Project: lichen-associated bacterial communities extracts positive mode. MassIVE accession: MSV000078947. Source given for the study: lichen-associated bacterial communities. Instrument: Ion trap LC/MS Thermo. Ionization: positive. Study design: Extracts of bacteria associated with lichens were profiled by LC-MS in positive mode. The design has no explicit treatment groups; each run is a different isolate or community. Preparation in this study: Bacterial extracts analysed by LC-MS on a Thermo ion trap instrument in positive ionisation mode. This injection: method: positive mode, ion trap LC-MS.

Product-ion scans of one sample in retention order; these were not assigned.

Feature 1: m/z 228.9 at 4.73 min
[70.8,23],[82.9,53],[96.8,19],[100.7,75],[111.0,141],[128.8,643],[140.2,44],[140.9,172],[146.7,793],[164.4,33],[191.9,10],[192.9,177],[199.3,11],[207.9,18],[209.4,24],[210.3,139],[210.9,999],[228.9,27]

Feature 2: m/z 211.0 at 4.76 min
[69.9,177],[70.9,49],[81.6,35],[85.9,155],[110.9,64],[126.9,198],[128.8,122],[140.9,64],[146.9,65],[154.9,101],[164.9,36],[165.8,36],[166.8,62],[175.0,92],[181.1,66],[183.0,434],[192.3,148],[193.0,999]

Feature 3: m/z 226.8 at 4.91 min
[86.1,177],[99.1,63],[100.2,107],[114.1,70],[117.1,148],[136.0,43],[152.9,53],[155.9,36],[171.2,40],[181.1,140],[198.1,88],[199.1,179],[208.3,212],[209.1,999],[216.5,40],[220.8,57],[225.3,133],[227.0,56]

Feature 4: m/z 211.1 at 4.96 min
[70.0,224],[70.9,70],[85.1,38],[85.9,108],[110.8,75],[127.0,230],[128.7,85],[137.8,51],[139.2,58],[140.9,75],[148.9,36],[155.0,103],[166.1,81],[174.9,122],[182.9,382],[193.0,999],[194.1,109],[210.9,36]

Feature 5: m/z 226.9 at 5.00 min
[86.0,150],[100.1,79],[124.9,42],[152.9,65],[158.7,49],[159.4,28],[169.9,37],[171.8,30],[180.1,62],[181.0,99],[182.1,58],[194.4,33],[198.1,30],[199.0,168],[208.4,43],[209.0,999],[225.0,25],[226.8,105]

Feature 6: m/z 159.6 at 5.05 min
[57.9,147],[71.9,120],[79.1,86],[88.7,386],[90.0,133],[96.9,120],[98.8,244],[108.2,157],[114.7,114],[122.8,158],[124.6,101],[128.8,999],[130.8,739],[135.0,115],[135.8,172],[141.7,400],[146.5,788],[159.5,307]

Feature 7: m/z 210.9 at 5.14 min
[70.0,139],[70.9,68],[85.9,39],[109.1,32],[110.9,108],[126.9,124],[128.9,66],[135.1,32],[141.0,77],[146.9,66],[166.3,35],[175.0,146],[182.2,33],[183.0,508],[192.9,999],[194.1,79],[197.9,38],[211.1,32]

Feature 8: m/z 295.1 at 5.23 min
[102.9,29],[120.0,883],[121.1,28],[175.0,53],[196.7,23],[212.9,37],[222.2,47],[224.9,78],[240.4,72],[248.9,26],[250.1,162],[263.0,24],[263.7,24],[265.7,71],[267.0,999],[271.5,55],[276.8,100],[278.1,25]

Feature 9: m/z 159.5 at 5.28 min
[70.9,312],[72.8,69],[88.8,456],[96.9,196],[106.7,120],[111.9,61],[113.8,207],[114.7,343],[116.9,60],[128.8,999],[129.8,174],[131.0,607],[131.8,83],[135.7,69],[141.9,363],[146.6,872],[157.8,82],[159.4,281]

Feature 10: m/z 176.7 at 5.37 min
[70.8,29],[95.5,15],[97.6,28],[100.1,29],[119.0,11],[120.8,27],[131.4,26],[132.7,57],[135.2,91],[136.6,38],[138.8,48],[148.2,40],[149.0,13],[158.2,50],[158.9,999],[166.2,15],[176.8,562]

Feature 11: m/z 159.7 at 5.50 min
[55.7,80],[71.0,77],[88.7,506],[89.9,61],[90.9,105],[96.9,267],[106.7,150],[107.9,51],[114.8,325],[127.0,62],[128.8,999],[129.8,183],[131.0,358],[135.6,210],[141.1,109],[141.9,395],[142.7,63],[146.6,222]

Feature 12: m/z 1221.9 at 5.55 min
[646.2,145],[654.8,88],[665.9,137],[778.0,172],[857.9,166],[866.1,124],[877.9,198],[890.2,154],[970.0,71],[977.8,116],[978.5,102],[979.3,116],[990.0,862],[1024.8,79],[1089.4,207],[1090.1,999],[1090.9,77],[1222.1,120]

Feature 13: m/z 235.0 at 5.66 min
[108.9,48],[110.1,13],[159.8,99],[162.0,21],[165.8,87],[179.2,39],[192.2,28],[199.0,139],[216.1,142],[217.0,999],[235.0,275]

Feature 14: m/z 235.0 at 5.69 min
[92.9,125],[165.0,196],[166.0,92],[178.1,40],[199.2,101],[216.9,999],[228.6,236],[234.8,142]

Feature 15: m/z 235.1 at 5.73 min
[80.8,30],[110.1,80],[161.9,32],[164.7,10],[165.7,72],[179.3,182],[191.2,32],[198.8,114],[204.3,42],[206.9,52],[208.0,11],[210.9,36],[216.8,999],[220.1,20],[223.7,28],[225.4,118],[228.7,40]

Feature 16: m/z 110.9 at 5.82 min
[54.8,193],[66.8,29],[83.0,999],[98.1,271],[99.0,64],[105.4,16]

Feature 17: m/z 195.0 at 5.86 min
[70.1,30],[109.7,52],[113.2,110],[117.0,35],[129.2,131],[134.0,85],[137.3,62],[138.1,999],[138.8,51],[153.5,24],[157.8,22],[159.1,25],[166.9,115],[175.9,92],[176.9,73],[180.7,47],[186.7,29],[195.0,39]

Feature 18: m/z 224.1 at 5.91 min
[92.7,67],[120.9,104],[143.0,25],[144.9,17],[149.1,70],[155.1,24],[162.3,63],[163.9,31],[164.9,999],[166.8,63],[167.5,21],[179.1,76],[195.7,22],[200.7,27],[205.1,117],[206.1,17],[209.1,41],[214.0,39]

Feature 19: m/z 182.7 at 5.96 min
[68.9,49],[85.1,51],[86.1,69],[96.7,136],[110.8,69],[122.1,49],[127.1,82],[128.9,342],[141.7,467],[151.0,43],[152.9,50],[154.2,69],[155.1,137],[158.0,61],[159.1,374],[159.7,999],[165.0,142],[182.5,97]

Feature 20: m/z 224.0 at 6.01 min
[93.0,182],[96.0,21],[97.8,27],[120.9,82],[131.6,28],[164.2,61],[164.9,999],[166.9,71],[177.1,33],[178.2,30],[179.1,35],[184.8,19],[195.1,93],[199.6,40],[208.7,16],[212.2,16],[213.9,101],[224.1,47]

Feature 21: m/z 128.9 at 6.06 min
[60.0,18],[66.9,10],[81.8,44],[83.7,40],[88.8,55],[99.0,28],[101.0,285],[109.2,29],[110.8,999],[111.5,31],[128.6,82]

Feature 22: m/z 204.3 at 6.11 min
[110.2,86],[111.8,92],[113.1,54],[118.9,82],[134.3,94],[145.2,171],[147.1,254],[162.8,48],[175.6,81],[176.7,522],[180.8,159],[185.3,558],[187.0,55],[188.8,342],[189.8,59],[191.0,118],[198.4,80],[204.1,999]

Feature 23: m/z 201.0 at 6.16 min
[100.9,27],[110.9,143],[127.4,28],[128.0,34],[128.8,999],[146.8,210],[152.8,16],[164.8,11],[172.7,12],[182.9,290],[186.7,13],[195.6,11]

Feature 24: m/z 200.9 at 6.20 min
[101.0,32],[110.9,143],[126.9,16],[128.1,32],[128.8,999],[146.8,108],[152.4,12],[163.8,12],[164.8,29],[182.4,21],[183.0,283]

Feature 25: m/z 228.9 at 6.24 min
[70.9,45],[83.0,39],[110.3,13],[111.0,69],[127.5,24],[128.8,484],[140.9,79],[146.1,21],[146.8,495],[163.3,14],[174.9,38],[185.9,20],[192.1,19],[193.0,78],[208.6,17],[209.7,17],[210.9,999],[228.8,18]

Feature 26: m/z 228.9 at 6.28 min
[70.5,27],[82.9,21],[101.1,27],[110.8,69],[122.2,15],[126.9,51],[128.1,40],[128.8,715],[140.7,141],[146.8,675],[157.2,20],[164.8,30],[193.0,166],[197.5,28],[200.1,17],[209.0,43],[210.2,110],[210.9,999]

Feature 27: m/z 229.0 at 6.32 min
[70.8,12],[82.8,43],[100.0,20],[101.0,47],[111.0,55],[128.1,42],[128.8,685],[139.8,17],[140.8,113],[145.4,17],[146.8,614],[156.9,15],[168.6,18],[172.8,11],[193.0,161],[205.9,11],[209.5,16],[210.9,999]

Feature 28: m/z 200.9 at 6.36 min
[100.9,43],[110.1,14],[110.9,107],[127.8,39],[128.8,999],[130.8,12],[136.5,10],[146.8,130],[181.9,12],[182.9,402]

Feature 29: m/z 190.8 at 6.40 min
[70.9,999],[96.9,431],[106.6,81],[109.0,218],[111.0,56],[114.7,81],[120.0,113],[131.0,237],[136.8,77],[144.8,238],[149.0,805],[157.9,80],[159.0,501],[160.8,371],[166.8,524],[172.9,340],[185.6,51],[186.8,56]

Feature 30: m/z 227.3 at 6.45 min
[85.9,132],[100.0,194],[116.9,72],[128.1,21],[130.8,28],[135.1,22],[152.1,30],[167.1,25],[175.6,46],[180.4,72],[181.3,26],[191.1,46],[194.9,41],[199.0,111],[199.7,24],[205.9,28],[209.0,999],[210.4,37]

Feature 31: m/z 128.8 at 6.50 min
[41.8,21],[81.8,26],[86.1,75],[106.8,12],[110.9,999],[112.5,30]

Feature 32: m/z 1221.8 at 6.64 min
[542.1,72],[634.5,126],[766.1,388],[775.3,136],[778.1,225],[779.2,67],[858.2,136],[877.1,59],[878.1,146],[878.9,89],[890.2,247],[966.2,63],[977.9,600],[979.2,151],[990.0,716],[1070.1,69],[1090.0,999],[1221.8,283]

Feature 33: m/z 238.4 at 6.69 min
[84.6,619],[94.0,396],[120.0,210],[152.0,336],[153.1,766],[164.4,323],[171.3,585],[175.3,181],[183.1,472],[192.3,257],[210.2,438],[212.6,999],[214.7,575],[220.1,330],[221.3,316],[223.8,365],[235.8,526],[238.6,453]

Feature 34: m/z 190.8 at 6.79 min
[71.0,910],[96.8,973],[105.4,139],[114.5,240],[118.9,132],[120.3,172],[131.0,884],[136.9,112],[148.9,578],[158.9,999],[160.8,730],[163.0,129],[166.0,99],[166.8,947],[171.9,252],[173.0,813],[176.2,155],[190.8,120]

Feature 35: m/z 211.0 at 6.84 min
[69.9,198],[85.9,287],[111.0,46],[126.9,210],[128.8,92],[137.9,103],[140.7,90],[147.0,116],[148.9,72],[154.2,39],[155.0,67],[156.9,52],[165.4,58],[174.9,192],[183.0,999],[193.0,952],[194.1,144],[207.8,30]

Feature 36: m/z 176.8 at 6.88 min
[81.0,18],[133.0,15],[134.9,135],[146.7,20],[149.1,55],[153.6,38],[157.9,29],[158.9,999],[165.5,15],[176.8,511]

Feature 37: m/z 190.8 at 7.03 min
[70.2,67],[70.9,719],[96.9,320],[108.9,69],[110.8,97],[114.8,88],[131.0,403],[132.8,93],[135.1,74],[136.9,148],[148.2,61],[149.0,807],[150.0,52],[158.9,999],[160.8,735],[166.8,659],[173.0,326],[176.9,55]

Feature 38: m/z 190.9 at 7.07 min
[70.9,856],[96.8,494],[108.7,86],[110.9,94],[114.9,145],[119.9,150],[122.8,111],[131.0,576],[148.9,679],[158.9,889],[160.7,609],[162.6,227],[166.0,255],[166.8,999],[173.0,413],[176.8,114],[178.6,140],[190.8,98]

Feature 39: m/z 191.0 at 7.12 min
[67.1,86],[71.0,678],[96.9,385],[108.8,184],[110.8,67],[116.7,54],[120.4,53],[130.8,208],[133.0,58],[135.1,57],[137.0,98],[148.9,502],[158.9,999],[160.0,108],[160.9,530],[166.8,721],[173.0,226],[177.0,192]

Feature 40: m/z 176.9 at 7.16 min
[69.2,33],[82.9,14],[105.1,15],[132.9,11],[134.9,102],[136.3,12],[146.4,17],[151.5,15],[158.0,12],[158.9,999],[160.2,45],[165.5,19],[171.3,38],[173.7,15],[174.5,16],[176.8,718]

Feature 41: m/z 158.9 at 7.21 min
[79.0,215],[80.7,69],[88.7,413],[95.0,81],[96.9,395],[106.8,491],[114.8,243],[117.0,131],[119.1,79],[124.7,999],[125.7,133],[129.0,898],[129.9,104],[130.8,806],[140.8,80],[146.6,771],[147.7,77],[148.8,160]

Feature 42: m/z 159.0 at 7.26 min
[79.4,184],[80.9,65],[88.8,281],[96.8,347],[106.9,395],[114.8,190],[117.0,108],[118.0,85],[124.7,999],[128.8,315],[129.8,184],[131.0,483],[140.6,86],[142.1,81],[146.7,412],[147.7,175],[148.7,204],[153.5,117]

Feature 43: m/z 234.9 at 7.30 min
[158.7,141],[179.1,180],[190.7,232],[193.0,65],[193.7,61],[202.8,329],[203.7,837],[204.7,68],[206.2,138],[206.8,999],[210.7,83],[217.0,463],[220.3,88],[221.5,689],[226.7,203],[228.6,93],[229.9,191],[234.7,73]

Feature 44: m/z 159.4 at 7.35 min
[88.7,610],[97.0,355],[107.9,215],[111.1,133],[112.9,145],[114.7,143],[115.7,120],[116.9,269],[124.9,136],[128.8,750],[129.6,229],[131.0,999],[134.9,164],[135.8,450],[146.7,845],[148.7,286],[153.8,162],[156.8,147]

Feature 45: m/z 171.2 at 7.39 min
[71.8,379],[75.1,107],[82.8,158],[87.8,250],[88.9,999],[90.8,96],[91.9,218],[114.8,78],[126.1,224],[130.3,419],[134.8,141],[140.6,203],[142.9,231],[147.8,489],[150.6,88],[152.9,330],[156.7,113],[168.6,91]

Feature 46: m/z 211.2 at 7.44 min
[69.9,172],[70.9,37],[85.9,209],[97.9,41],[110.9,69],[126.9,107],[129.0,40],[133.0,42],[136.4,47],[138.1,103],[146.9,76],[154.9,117],[156.6,38],[167.0,35],[175.2,67],[182.9,607],[192.9,999],[194.2,157]

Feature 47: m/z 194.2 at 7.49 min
[58.0,154],[73.0,13],[84.0,20],[111.2,20],[119.3,20],[135.0,999],[137.4,55],[138.1,241],[148.2,30],[152.9,14],[160.9,20],[162.9,25],[165.3,25],[166.9,44],[168.9,14],[175.2,51],[182.8,11],[194.5,61]

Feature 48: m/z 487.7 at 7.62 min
[302.9,180],[322.1,318],[351.6,211],[378.6,290],[381.2,115],[384.1,556],[418.3,46],[422.9,182],[431.4,259],[438.2,105],[438.9,80],[443.0,201],[452.6,77],[457.0,999],[470.0,687],[477.7,168],[487.5,24]

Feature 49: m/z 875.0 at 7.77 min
[596.2,975],[746.8,402],[749.2,219],[763.8,517],[771.9,714],[778.0,656],[797.8,398],[806.7,205],[812.8,77],[814.6,999],[815.9,297],[819.4,457],[831.9,379],[842.9,179],[853.5,710],[855.8,541],[857.2,148],[873.3,309]

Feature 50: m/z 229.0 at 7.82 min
[70.7,16],[83.0,22],[100.8,52],[110.9,56],[116.0,15],[126.8,12],[128.1,42],[128.8,640],[140.8,106],[146.1,30],[146.8,655],[173.1,24],[192.3,50],[193.0,247],[209.0,45],[210.3,171],[210.9,999],[228.8,19]

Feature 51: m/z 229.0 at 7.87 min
[82.9,79],[84.4,25],[100.9,71],[110.2,27],[110.9,114],[128.0,20],[128.8,592],[130.9,23],[140.9,103],[146.0,25],[146.8,734],[183.2,40],[187.8,20],[193.0,234],[210.2,214],[211.0,999],[218.7,55],[228.7,63]

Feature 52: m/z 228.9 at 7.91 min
[70.7,17],[96.8,14],[98.9,13],[101.0,35],[110.8,37],[114.9,12],[128.8,611],[140.9,100],[145.9,63],[146.8,658],[170.2,18],[187.1,14],[193.0,215],[201.0,14],[210.0,58],[210.9,999],[212.1,13],[228.9,12]

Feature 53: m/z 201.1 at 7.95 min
[73.9,24],[100.9,30],[106.6,11],[110.2,20],[110.9,171],[127.1,13],[127.9,30],[128.7,999],[139.3,18],[146.7,180],[152.7,22],[159.4,15],[160.0,16],[164.9,15],[169.1,30],[177.5,12],[182.1,37],[182.9,294]

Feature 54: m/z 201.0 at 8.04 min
[101.0,44],[110.1,12],[110.9,155],[127.5,18],[128.8,999],[131.0,12],[146.3,30],[146.9,191],[152.8,17],[165.0,15],[177.1,14],[182.0,12],[183.0,307],[200.9,17]

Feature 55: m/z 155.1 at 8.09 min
[69.8,258],[82.1,58],[97.8,14],[99.0,138],[113.4,27],[119.0,14],[127.0,999],[127.9,34],[137.9,55]

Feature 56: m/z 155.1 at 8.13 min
[69.8,162],[81.9,37],[97.3,15],[98.3,19],[99.1,146],[100.1,12],[110.3,15],[111.8,27],[126.9,999],[128.0,14],[137.9,22]

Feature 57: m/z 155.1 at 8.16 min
[70.0,256],[82.0,102],[98.0,121],[99.0,180],[125.6,13],[126.4,73],[127.1,999],[128.1,45],[136.8,34]

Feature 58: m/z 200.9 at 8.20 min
[87.0,34],[99.0,15],[100.8,30],[110.8,183],[113.0,19],[126.1,30],[127.1,43],[128.2,236],[128.9,999],[137.0,23],[145.9,26],[146.8,225],[158.9,26],[164.0,31],[165.0,31],[176.4,30],[180.7,13],[182.9,504]

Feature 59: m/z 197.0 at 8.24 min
[70.0,101],[83.9,96],[97.8,78],[100.1,135],[112.1,140],[113.0,999],[122.9,51],[135.6,173],[136.2,155],[139.1,108],[140.7,55],[150.8,198],[169.1,532],[172.6,55],[173.8,55],[175.7,98],[179.0,80],[186.8,111]

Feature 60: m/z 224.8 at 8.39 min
[93.9,33],[114.0,30],[120.9,87],[153.7,45],[156.8,41],[164.8,999],[166.0,32],[181.1,126],[196.3,96],[197.0,203],[198.9,59],[201.8,53],[205.5,46],[207.0,100],[209.9,37],[215.4,90],[217.7,36],[224.6,53]

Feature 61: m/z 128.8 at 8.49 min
[45.7,62],[82.1,134],[84.0,108],[88.8,39],[99.9,117],[100.8,230],[101.5,55],[109.0,51],[109.6,35],[110.8,999],[111.5,77],[128.8,379]

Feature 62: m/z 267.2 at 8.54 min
[120.3,76],[202.9,999],[207.8,88],[210.6,140],[214.1,86],[218.3,100],[219.3,81],[220.2,530],[220.8,210],[222.1,185],[237.7,131],[238.8,121],[243.7,274],[248.7,719],[253.4,109],[255.1,94],[259.9,94],[260.7,82]

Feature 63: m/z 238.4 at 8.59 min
[90.7,460],[93.9,305],[95.6,138],[115.8,142],[178.3,135],[179.9,157],[182.9,216],[197.2,222],[208.7,329],[210.1,637],[211.0,318],[211.8,247],[213.9,428],[214.7,158],[220.1,197],[228.8,268],[232.6,176],[238.7,999]

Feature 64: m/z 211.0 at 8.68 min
[69.9,751],[71.0,98],[85.9,464],[110.7,99],[127.0,179],[128.8,96],[137.8,75],[146.9,82],[154.8,134],[167.1,117],[168.4,72],[174.9,96],[183.1,999],[192.3,95],[193.0,885],[194.1,394],[200.8,63],[202.1,61]

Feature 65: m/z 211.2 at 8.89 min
[68.0,56],[70.0,999],[71.0,67],[85.9,439],[101.0,40],[114.0,83],[126.6,121],[128.8,65],[146.9,66],[153.1,51],[155.1,55],[164.8,90],[167.1,93],[175.2,80],[183.1,477],[192.3,135],[193.0,512],[194.1,197]

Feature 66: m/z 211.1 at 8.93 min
[68.0,84],[69.9,839],[71.0,88],[85.9,858],[113.9,118],[126.9,162],[129.0,109],[137.9,162],[141.0,116],[146.9,71],[157.0,72],[165.0,161],[166.9,172],[174.9,235],[183.0,794],[193.0,999],[194.1,94],[196.6,87]

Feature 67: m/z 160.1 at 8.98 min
[72.0,20],[82.0,30],[88.9,18],[95.7,47],[96.9,63],[108.1,46],[109.0,33],[114.9,132],[128.9,29],[130.1,103],[130.9,164],[132.1,999],[133.0,18],[141.7,64],[144.0,57],[148.7,35],[149.6,31],[159.9,33]

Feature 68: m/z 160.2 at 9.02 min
[88.9,52],[106.8,21],[128.8,49],[130.2,235],[131.0,156],[132.0,999],[133.3,33],[143.0,44],[160.1,187]

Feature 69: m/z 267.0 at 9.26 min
[120.1,56],[202.3,49],[202.9,999],[206.0,41],[209.5,68],[211.8,47],[215.8,66],[217.1,153],[218.5,129],[220.4,380],[221.9,90],[235.7,82],[242.8,196],[243.6,239],[244.4,45],[248.7,231],[250.2,40],[253.4,97]

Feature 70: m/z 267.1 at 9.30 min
[151.1,64],[202.9,999],[207.4,89],[210.9,112],[215.2,51],[216.9,129],[218.4,76],[219.2,270],[220.4,512],[221.9,79],[226.1,44],[239.1,83],[241.6,48],[242.7,94],[243.7,276],[248.7,516],[255.8,61],[267.0,135]

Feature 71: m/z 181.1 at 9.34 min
[70.0,113],[78.9,27],[80.8,100],[83.9,52],[86.0,37],[95.9,47],[96.9,39],[125.0,918],[126.0,30],[139.6,30],[148.8,76],[149.9,34],[152.4,137],[153.0,999],[153.9,57],[162.9,34],[163.7,66],[174.1,43]

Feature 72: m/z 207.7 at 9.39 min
[87.9,215],[96.3,36],[107.0,53],[109.1,67],[125.9,83],[137.1,28],[148.8,999],[163.8,47],[164.7,53],[165.7,47],[178.7,85],[180.0,54],[184.6,267],[186.5,26],[189.1,31],[203.5,80],[208.1,26]

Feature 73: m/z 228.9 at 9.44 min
[71.0,31],[100.8,40],[110.7,121],[128.8,517],[140.7,178],[145.4,51],[146.2,62],[146.9,685],[187.1,34],[192.9,86],[198.8,37],[200.2,30],[204.9,124],[207.3,35],[209.7,41],[210.4,70],[211.0,999],[229.0,58]

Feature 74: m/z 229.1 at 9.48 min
[70.9,10],[80.7,11],[82.9,55],[96.1,20],[100.9,56],[110.7,120],[127.1,32],[128.8,620],[133.2,20],[140.9,120],[146.8,509],[173.3,13],[193.0,152],[209.7,71],[210.9,999],[229.0,36]
